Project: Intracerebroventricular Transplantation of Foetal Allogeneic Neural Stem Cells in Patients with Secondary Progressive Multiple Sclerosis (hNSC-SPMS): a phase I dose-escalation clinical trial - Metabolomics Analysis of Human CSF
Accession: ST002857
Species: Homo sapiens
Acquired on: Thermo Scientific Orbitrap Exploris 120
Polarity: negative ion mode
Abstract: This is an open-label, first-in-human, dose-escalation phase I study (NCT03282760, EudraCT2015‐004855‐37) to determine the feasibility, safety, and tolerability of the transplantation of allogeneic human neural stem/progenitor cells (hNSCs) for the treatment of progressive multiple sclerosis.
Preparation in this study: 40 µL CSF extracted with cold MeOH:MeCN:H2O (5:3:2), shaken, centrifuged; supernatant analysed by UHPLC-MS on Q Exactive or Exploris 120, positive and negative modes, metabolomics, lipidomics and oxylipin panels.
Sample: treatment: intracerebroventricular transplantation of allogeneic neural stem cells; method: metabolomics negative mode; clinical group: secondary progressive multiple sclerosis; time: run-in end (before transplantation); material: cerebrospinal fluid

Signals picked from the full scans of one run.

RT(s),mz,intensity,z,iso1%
45,768.873,2.2e5,-,-
45,770.888,1.8e5,-,-
45,855.909,1.7e5,-,-
45,921.907,1.6e5,-,-
45,91.022,1.0e6,-,-
45,697.911,3.3e5,-,-
45,794.938,3.2e5,-,-
45,820.917,2.5e5,-,-
45,835.939,2.4e5,-,-
45,507.927,2.2e5,-,-
45,740.003,2.1e5,-,-
45,709.938,1.7e5,-,-
45,634.896,1.5e5,-,-
45,364.979,1.4e5,-,-
46,659.952,1.1e6,-,-
46,577.949,9.3e5,-,-
46,558.961,7.7e5,-,-
46,524.967,7.5e5,-,-
46,884.956,6.4e5,-,-
46,579.966,6.3e5,-,-
46,569.934,6.0e5,1,60
46,688.973,5.0e5,-,-
46,606.942,4.7e5,-,-
46,589.930,4.4e5,-,-
46,509.944,3.7e5,-,-
46,779.914,3.5e5,-,-
46,803.960,3.2e5,-,-
46,512.987,3.0e5,-,-
46,497.963,2.8e5,-,-
46,761.923,2.8e5,-,-
46,668.936,2.4e5,-,-
46,524.938,2.4e5,-,-
46,791.895,2.3e5,-,-
46,487.931,2.3e5,-,-
46,619.930,2.2e5,-,-
46,676.905,2.2e5,-,-
46,908.860,2.1e5,-,-
46,225.024,1.9e5,-,-
46,721.920,1.7e5,-,-
46,775.948,1.5e5,-,-
46,649.030,1.5e5,-,-
46,672.991,1.4e5,-,-
46,704.919,1.3e6,1,33
46,565.969,1.1e6,-,-
46,557.953,9.6e5,-,-
46,868.925,9.0e5,-,-
46,556.944,8.6e5,-,-
46,504.971,7.9e5,-,-
46,810.883,7.8e5,-,-
46,647.972,7.5e5,-,-
46,630.932,7.5e5,-,-
46,360.989,7.0e5,-,-
46,632.949,6.5e5,-,-
46,712.935,5.9e5,2,45
46,724.915,4.6e5,-,-
46,683.914,4.1e5,-,-
46,619.453,4.0e5,-,-
46,566.471,3.5e5,-,-
46,581.915,3.3e5,-,-
46,548.929,3.3e5,-,-
46,642.912,3.2e5,-,-
46,601.911,3.0e5,-,-
46,638.919,2.9e5,-,-
46,578.451,2.8e5,-,-
46,652.439,2.7e5,-,-
46,656.911,2.6e5,-,-
46,585.936,2.6e5,-,-
46,873.898,2.5e5,-,-
46,695.894,2.4e5,-,-
46,562.926,2.3e5,-,-
46,674.452,2.3e5,-,-
46,615.908,2.2e5,-,-
46,749.944,2.2e5,-,-
46,769.881,2.1e5,-,-
46,608.900,2.1e5,-,-
46,834.845,2.1e5,-,-
46,845.967,1.8e5,-,-
46,314.078,1.7e5,-,-
46,633.450,1.6e5,-,-
46,622.916,9.6e5,-,-
46,648.474,2.7e5,-,-
46,729.975,2.7e5,-,-
46,693.440,2.7e5,-,-
46,675.898,2.1e5,-,-
46,787.424,2.0e5,2,143
46,654.893,1.8e5,-,-
46,844.879,1.6e5,-,-
47,442.993,8.0e5,-,-
47,671.933,6.6e5,-,-
47,892.887,5.5e5,1,34
47,659.925,3.4e5,-,-
47,778.934,3.1e5,-,-
47,765.917,3.1e5,-,-
47,696.960,2.3e5,-,-
47,732.903,2.1e5,-,-
47,615.954,1.9e5,-,-
47,630.903,1.8e5,-,-
47,599.934,1.8e5,-,-
47,592.028,1.7e5,-,-
47,701.933,1.6e5,-,-
47,826.857,1.6e5,-,-
47,871.881,1.5e5,-,-
47,554.490,1.1e5,-,-
47,693.946,4.5e5,-,-
47,726.932,3.6e5,-,-
47,839.904,3.2e5,-,-
47,777.898,2.6e5,-,-
47,884.899,2.6e5,-,-
47,672.435,2.6e5,-,-
47,690.904,2.3e5,1,70
47,746.422,1.6e5,-,-
47,742.457,1.5e5,-,-
47,786.922,1.3e6,1,23
47,639.956,1.1e6,-,-
47,802.953,9.5e5,-,-
47,651.937,8.6e5,-,-
47,826.915,6.5e5,1,61
47,733.940,6.5e5,-,-
47,744.912,6.3e5,-,-
47,611.943,5.9e5,-,-
47,753.936,5.6e5,-,-
47,745.920,5.1e5,1,61
47,663.918,5.1e5,-,-
47,528.932,4.8e5,1,44
47,164.978,4.5e5,-,-
47,660.454,3.5e5,-,-
47,767.934,3.4e5,-,-
47,772.906,3.0e5,-,-
47,475.950,2.6e5,-,-
47,734.442,2.6e5,-,-
47,854.910,2.5e5,-,-
47,679.920,2.4e5,-,-
47,553.959,2.4e5,-,-
47,754.438,2.3e5,-,-
47,775.443,2.1e5,-,-
47,818.899,2.0e5,-,-
47,795.439,1.9e5,-,-
47,607.949,1.8e5,-,-
47,517.454,1.8e5,-,-
47,604.935,1.7e5,-,-
47,241.056,1.7e5,-,-
47,762.961,1.5e6,1,24
47,721.959,6.8e5,-,-
47,700.954,6.0e5,-,-
47,614.959,4.5e5,-,-
47,667.939,4.4e5,-,-
47,640.458,4.1e5,-,-
47,546.474,3.1e5,-,-
47,681.460,3.0e5,-,-
47,618.923,2.5e5,-,-
47,851.884,2.5e5,1,61
47,808.935,2.3e5,-,-
47,782.957,2.2e5,-,-
47,705.421,2.2e5,-,-
47,689.475,2.1e5,-,-
47,722.461,1.9e5,-,-
47,818.927,1.9e5,-,-
47,818.870,1.8e5,-,-
47,861.917,1.7e5,-,-
47,782.929,1.7e5,-,-
47,924.891,1.7e5,-,-
47,523.001,1.5e5,-,-
47,645.936,1.4e5,-,-
47,607.443,1.2e5,-,-
48,545.973,1.2e6,-,-
48,586.974,1.1e6,-,-
48,627.976,8.8e5,2,41
48,692.938,8.2e5,-,-
48,610.935,6.7e5,-,-
48,668.977,6.5e5,-,-
48,774.941,6.0e5,-,-
48,815.943,4.1e5,-,-
48,741.956,4.0e5,-,-
48,626.938,3.9e5,-,-
48,700.925,3.4e5,-,-
48,773.904,3.0e5,-,-
48,565.940,2.8e5,-,-
48,856.945,2.7e5,-,-
48,802.897,2.6e5,-,-
48,720.922,2.5e5,-,-
48,806.919,2.5e5,-,-
48,429.023,2.4e5,-,-
48,755.953,2.4e5,-,-
48,753.908,2.3e5,-,-
48,428.977,2.2e5,-,-
48,903.005,2.0e5,-,-
48,832.897,2.0e5,-,-
48,802.926,1.8e5,-,-
48,799.404,1.5e5,-,-
48,966.902,1.5e5,-,-
48,486.007,1.4e5,-,-
48,404.004,1.2e5,-,-
48,194.103,1.1e6,-,-
48,685.931,4.5e5,-,-
48,647.944,4.2e5,1,40
48,623.923,3.3e5,-,-
48,709.979,3.3e5,-,-
48,688.945,3.3e5,-,-
48,697.994,3.1e5,-,-
48,676.964,2.2e5,-,-
